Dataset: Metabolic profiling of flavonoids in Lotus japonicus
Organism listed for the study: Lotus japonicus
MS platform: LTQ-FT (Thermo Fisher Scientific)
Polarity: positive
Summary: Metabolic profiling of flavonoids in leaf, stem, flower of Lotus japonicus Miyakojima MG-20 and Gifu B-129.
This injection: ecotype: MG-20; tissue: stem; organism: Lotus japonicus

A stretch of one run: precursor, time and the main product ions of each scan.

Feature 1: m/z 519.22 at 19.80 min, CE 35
strong (>30%): 260.19 421.66
medium (5-30%): 420.70
weak (<5%): 242.09

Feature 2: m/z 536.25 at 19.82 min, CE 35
strong (>30%): 277.06 359.39 406.11 440.00 442.07 518.94
medium (5-30%): 196.06 223.03 259.91 279.32 281.18 321.57 337.21 347.55 374.21 375.20 387.50 407.32 416.31 421.24 438.31 439.06 441.14 445.32 455.26 460.02 479.15 482.12 491.55 502.88 512.61 516.93 519.65 520.32 527.19
weak (<5%): 252.67

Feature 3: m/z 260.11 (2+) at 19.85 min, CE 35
strong (>30%): 98.07
medium (5-30%): 99.07 242.09
weak (<5%): 243.12

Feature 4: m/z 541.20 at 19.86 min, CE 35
strong (>30%): 282.12
medium (5-30%): 409.75 410.68
weak (<5%): 408.83

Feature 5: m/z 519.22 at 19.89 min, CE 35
strong (>30%): 260.09 421.67
medium (5-30%): 420.95
weak (<5%): 241.97 325.00 420.12

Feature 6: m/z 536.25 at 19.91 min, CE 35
strong (>30%): 255.20 359.17 438.05 439.99 518.14 519.08 527.07
medium (5-30%): 242.19 254.34 259.88 277.12 281.26 300.18 315.08 358.12 361.09 373.28 374.17 375.23 396.08 396.93 405.45 406.11 407.05 438.94 445.75 455.96 468.52 475.07 481.14 490.44 500.82 507.73 515.69 516.86 526.03

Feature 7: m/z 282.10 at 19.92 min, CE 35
strong (>30%): 185.06 232.11
medium (5-30%): 84.90 103.08 119.97 176.81 182.57 224.98 232.74 234.27 248.68 255.39 260.74 282.21
weak (<5%): 94.99 179.98 186.21 206.33 211.14 241.31 245.21

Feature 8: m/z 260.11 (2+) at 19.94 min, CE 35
strong (>30%): 98.07
medium (5-30%): 242.11
weak (<5%): 99.06 140.00 243.08

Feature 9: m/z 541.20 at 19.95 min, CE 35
strong (>30%): 282.05
medium (5-30%): 408.99 409.70 410.60

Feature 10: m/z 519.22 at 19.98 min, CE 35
strong (>30%): 260.06 421.81
medium (5-30%): 388.57 389.30 420.63 430.23 445.75 499.92 501.13
weak (<5%): 242.25 317.43 320.28 322.24 325.10 326.12 356.84 368.68 375.40 381.24 390.03 405.15 438.03 444.16 483.22 503.34

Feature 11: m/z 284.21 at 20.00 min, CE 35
strong (>30%): 239.07
medium (5-30%): 240.11

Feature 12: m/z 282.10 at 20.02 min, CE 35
strong (>30%): 184.99 232.65 233.32 234.38
medium (5-30%): 89.14 98.04 186.05 200.49 213.29 231.18 240.17 245.00 263.25 264.31 272.79
weak (<5%): 86.02 97.30 119.29 120.96 127.31 144.03 164.06 175.58 177.17 199.72 201.20 206.87 235.95 241.02 248.94

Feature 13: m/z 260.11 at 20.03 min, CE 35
strong (>30%): 98.05
medium (5-30%): 99.07 242.10 243.12
weak (<5%): 140.08

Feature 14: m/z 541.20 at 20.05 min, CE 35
strong (>30%): 282.12
weak (<5%): 408.89 409.64 410.37 411.19 491.34 509.75 525.49

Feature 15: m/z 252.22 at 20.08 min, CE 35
strong (>30%): 207.10
medium (5-30%): 204.11 208.14
weak (<5%): 172.95 175.22 195.19 211.02

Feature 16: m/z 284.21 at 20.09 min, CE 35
strong (>30%): 239.10
medium (5-30%): 240.13

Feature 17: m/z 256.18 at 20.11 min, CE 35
strong (>30%): 239.08
weak (<5%): 240.07

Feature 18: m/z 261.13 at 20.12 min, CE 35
strong (>30%): 98.06 242.12
medium (5-30%): 99.12 140.10 243.07 261.21
weak (<5%): 122.20 214.96

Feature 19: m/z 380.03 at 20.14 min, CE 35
strong (>30%): 310.94 311.97
medium (5-30%): 309.94 313.03

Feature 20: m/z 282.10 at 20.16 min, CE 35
strong (>30%): 133.28 185.09 200.61 213.32 231.85 232.84 236.12 240.00 241.15 242.17 249.34 261.79 263.42 264.47 265.15
medium (5-30%): 89.10 134.92 167.16 223.07 229.24 230.57 234.92 239.05 245.04 246.14 247.39 250.25 251.03 255.26 259.82 260.59 262.58 266.86 270.84 272.13 273.34

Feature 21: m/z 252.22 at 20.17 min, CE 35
strong (>30%): 207.09
medium (5-30%): 208.11 211.06 230.66
weak (<5%): 173.06 174.12 175.16 231.66 235.04

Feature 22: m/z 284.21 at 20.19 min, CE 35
strong (>30%): 239.14
medium (5-30%): 240.17

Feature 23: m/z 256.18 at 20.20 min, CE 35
strong (>30%): 239.12
weak (<5%): 124.17 240.28

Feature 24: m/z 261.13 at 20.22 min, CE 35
strong (>30%): 98.01 242.09
medium (5-30%): 99.12 122.05 140.12 243.19 261.19
weak (<5%): 144.14 239.14

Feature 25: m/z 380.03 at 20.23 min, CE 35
strong (>30%): 310.99 311.96
medium (5-30%): 309.97 313.07

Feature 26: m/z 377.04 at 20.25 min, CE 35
strong (>30%): 307.91 309.93
medium (5-30%): 309.10

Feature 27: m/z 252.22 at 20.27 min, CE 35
strong (>30%): 207.09
medium (5-30%): 208.15 230.49 231.51
weak (<5%): 175.10 211.07 232.17 235.00 239.33

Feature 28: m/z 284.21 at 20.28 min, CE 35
strong (>30%): 239.13
medium (5-30%): 240.12

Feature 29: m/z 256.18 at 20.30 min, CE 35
strong (>30%): 239.10
medium (5-30%): 124.05
weak (<5%): 240.17

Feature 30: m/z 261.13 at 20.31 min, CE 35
strong (>30%): 98.08 242.20 261.19
medium (5-30%): 99.11 121.98 140.06 243.19
weak (<5%): 162.22 206.79 217.06 219.03 221.12 244.23
